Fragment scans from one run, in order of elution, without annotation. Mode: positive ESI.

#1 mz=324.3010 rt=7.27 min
307.2686   32; 306.2815   80; 186.2251   53; 133.1053   23; 121.1050   21; 119.0891   22; 109.1053   51; 107.0898   25
95.0898   100; 93.0742   32; 81.0747   81; 79.0593   26; 67.0595   28; 62.0661   21

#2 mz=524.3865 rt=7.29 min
506.3647   4; 341.3069   5; 258.1139   4; 185.0803   7; 184.0767   100; 125.0032   5; 104.1112   23; 86.1017   4

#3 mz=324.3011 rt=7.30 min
307.2682   13; 306.2812   35; 186.2254   100; 184.2088   11; 133.1053   10; 119.0893   8; 109.1055   22; 107.0899   10
95.0899   48; 93.0744   11; 91.0589   9; 81.0747   34; 67.0596   10; 62.0660   10

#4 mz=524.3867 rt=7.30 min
506.3620   5; 341.3100   5; 185.0809   7; 184.0766   100; 125.0032   5; 104.1114   22; 86.1008   3

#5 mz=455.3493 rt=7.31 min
453.2635   31; 364.2910   11; 363.2830   22; 324.2924   8; 203.1836   9; 189.1670   8; 175.1528   13; 165.0922   12
161.1369   17; 151.0802   10; 115.0403   100; 109.1040   18; 105.0747   10; 81.0743   16

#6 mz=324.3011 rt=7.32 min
307.2686   4; 306.2805   11; 187.2289   6; 186.2248   100; 184.2093   12; 161.1345   3; 133.1051   4; 109.1056   7
107.0894   4; 95.0899   16; 93.0729   4; 91.0586   3; 81.0748   10; 79.0590   4

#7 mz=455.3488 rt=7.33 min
453.2601   18; 363.2887   16; 203.1839   11; 175.1526   12; 159.1233   9; 151.0788   11; 149.1341   13; 135.1218   20
133.1040   13; 121.1038   12; 119.0900   11; 115.0402   100; 109.1057   13; 95.0890   11

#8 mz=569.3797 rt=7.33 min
541.3579   26; 540.8581   36; 540.3565   45; 535.3105   34; 419.2294   26; 361.1839   34; 175.1369   100; 165.0925   71
157.1240   48; 117.0938   52; 108.0889   34; 103.0434   41; 99.0845   29; 87.0492   46

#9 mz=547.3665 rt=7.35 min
523.3364   9; 518.8507   13; 518.3437   9; 511.3371   13; 236.0774   35; 184.0770   100; 175.1365   10; 137.1102   8
117.0946   9; 104.1109   31; 103.0429   11; 99.0837   10; 87.0484   18; 86.1015   8

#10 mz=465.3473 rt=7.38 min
428.3636   17; 427.3542   38; 312.3316   22; 294.3153   58; 189.1681   14; 189.1295   23; 175.1517   22; 165.0955   100
161.1355   16; 155.0164   13; 149.0999   43; 135.1217   16; 123.1226   14; 119.0894   23

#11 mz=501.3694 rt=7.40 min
499.3762   100; 499.3359   42; 498.3674   11; 498.3188   12; 467.8136   9; 467.3079   18; 337.2743   7; 197.0858   5
122.0310   10; 117.0582   6; 87.0514   7; 79.0684   10

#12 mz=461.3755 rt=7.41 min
427.3544   4; 426.3505   6; 425.3412   6; 205.1264   13; 191.1086   8; 177.0936   8; 166.0987   19; 165.0945   100
164.0856   5; 151.0793   6; 149.0988   6; 123.1202   5; 109.1057   4; 95.0900   5

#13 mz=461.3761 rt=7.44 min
427.3524   5; 426.3463   6; 205.1263   15; 191.1083   11; 189.1291   5; 177.0919   5; 166.1006   16; 165.0942   100
151.0777   11; 149.0992   22; 137.1010   5; 123.1206   5; 121.1036   5; 95.0902   5

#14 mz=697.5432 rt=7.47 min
695.5096   42; 695.4212   45; 694.9204   45; 694.4191   36; 612.4174   27; 603.4081   22; 313.1992   23; 233.1757   27
210.0429   28; 175.1351   58; 157.1262   35; 133.0884   28; 117.0944   100; 115.0792   45

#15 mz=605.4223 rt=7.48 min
338.2394   4; 337.2371   21; 279.2348   6; 263.1661   7; 207.1047   6; 177.1315   8; 166.0980   11; 165.0945   100
131.0742   4

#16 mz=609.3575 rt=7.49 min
607.4564   100; 606.3728   4; 338.2426   4; 337.2379   27; 293.2109   3; 166.0997   9; 165.0946   22; 131.0739   6
117.0938   5

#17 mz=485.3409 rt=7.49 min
483.3470   4; 482.3718   5; 322.2823   28; 321.2792   100; 205.0536   4; 188.0423   14; 187.0400   96

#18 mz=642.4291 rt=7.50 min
613.9152   26; 613.4007   24; 606.3954   18; 542.2554   18; 470.3765   23; 469.3673   100; 233.1772   17; 177.1167   12
175.1358   45; 165.0943   35; 131.0740   31; 117.0952   74; 103.0435   26; 99.0853   21

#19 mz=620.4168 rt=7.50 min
591.3959   17; 584.8911   18; 584.3837   23; 558.0172   33; 540.0058   100; 477.9889   35; 475.9936   23; 455.9866   22
393.9721   29; 175.1343   23; 117.0940   42; 108.0903   20; 103.0435   23; 87.0511   18

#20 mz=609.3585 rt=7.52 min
607.4547   95; 607.4044   14; 607.3267   100; 606.3739   8; 579.3317   9; 463.2543   11; 405.2113   12; 347.1706   8
337.2372   22; 175.1370   9; 166.0975   17; 165.0945   42; 117.0949   13; 103.0447   11

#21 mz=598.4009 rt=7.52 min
569.8796   39; 569.3733   49; 562.3732   49; 463.2717   42; 462.2679   100; 337.2534   33; 233.1796   47; 175.1360   82
126.0260   25; 117.0944   97; 108.0915   54; 103.0424   62; 99.0831   47; 87.0480   72

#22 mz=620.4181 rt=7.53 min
591.3967   23; 558.0180   38; 540.0054   100; 477.9907   44; 475.9919   21; 455.9910   16; 393.9721   26; 175.1371   32
165.0945   47; 157.1252   24; 117.0943   54; 108.0901   35; 99.0840   16; 87.0496   31

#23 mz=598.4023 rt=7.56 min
596.4612   40; 595.4572   100; 569.8910   16; 569.3770   22; 462.2681   43; 419.2287   18; 361.1867   22; 337.2545   29
175.1364   24; 123.0470   17; 117.0949   43; 103.0429   16; 99.0843   18; 87.0477   31

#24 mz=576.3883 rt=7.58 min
547.3557   53; 491.2838   39; 433.2438   31; 285.2471   23; 276.0679   100; 253.2169   48; 235.2074   44; 233.1739   23
217.1960   32; 214.0864   28; 157.1248   24; 117.0966   36; 99.0841   37; 87.0480   33

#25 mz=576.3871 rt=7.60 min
573.3759   36; 548.3737   28; 547.8675   45; 547.3683   48; 434.2446   29; 433.2363   48; 375.1980   45; 276.0684   100
235.2095   33; 217.1999   32; 184.0762   37; 133.0632   33; 117.0951   66; 99.0838   57

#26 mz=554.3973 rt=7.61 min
551.3752   22; 526.3596   21; 525.3565   61; 411.3593   26; 314.2814   26; 313.2764   100; 175.1369   24; 145.0889   93
131.0698   22; 117.0949   53; 115.0804   27; 103.0424   36; 99.0836   25; 87.0469   27

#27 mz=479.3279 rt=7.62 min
477.2662   13; 396.2682   31; 395.2602   100; 341.3091   20; 327.1960   17; 315.2345   16; 287.2034   17; 191.1069   17
187.0403   35; 166.0968   16; 165.0943   77; 135.1194   27; 109.1046   13; 107.0887   19

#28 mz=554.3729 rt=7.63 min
551.3505   25; 525.8627   37; 525.3493   49; 389.2145   35; 313.2771   68; 197.0850   20; 177.1140   23; 175.1369   49
145.0890   100; 133.0895   29; 131.0730   19; 117.0581   19; 115.0796   18; 89.0640   19

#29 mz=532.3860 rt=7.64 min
532.3900   100; 529.3445   8; 496.8334   15; 496.3275   20; 157.1270   12; 117.0943   22; 108.0914   9; 99.0868   12
87.0494   25

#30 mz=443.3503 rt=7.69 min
441.2944   24; 215.1810   17; 203.1844   21; 191.1477   36; 191.1042   25; 189.1684   19; 175.1527   24; 165.0963   44
151.0828   25; 149.1327   18; 149.1003   100; 147.1200   34; 135.1220   23; 109.1055   18

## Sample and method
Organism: Mus musculus
Mass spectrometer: impact
Sample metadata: method: LC-MS C18 positive ESI, maXis Impact; treatment: uninfected control; time: day 7 post-infection; latitude and longitude as deposited: 32.84 N, 117.26 W; health: healthy; extract: 50% methanol; material: feces; infection phase: post
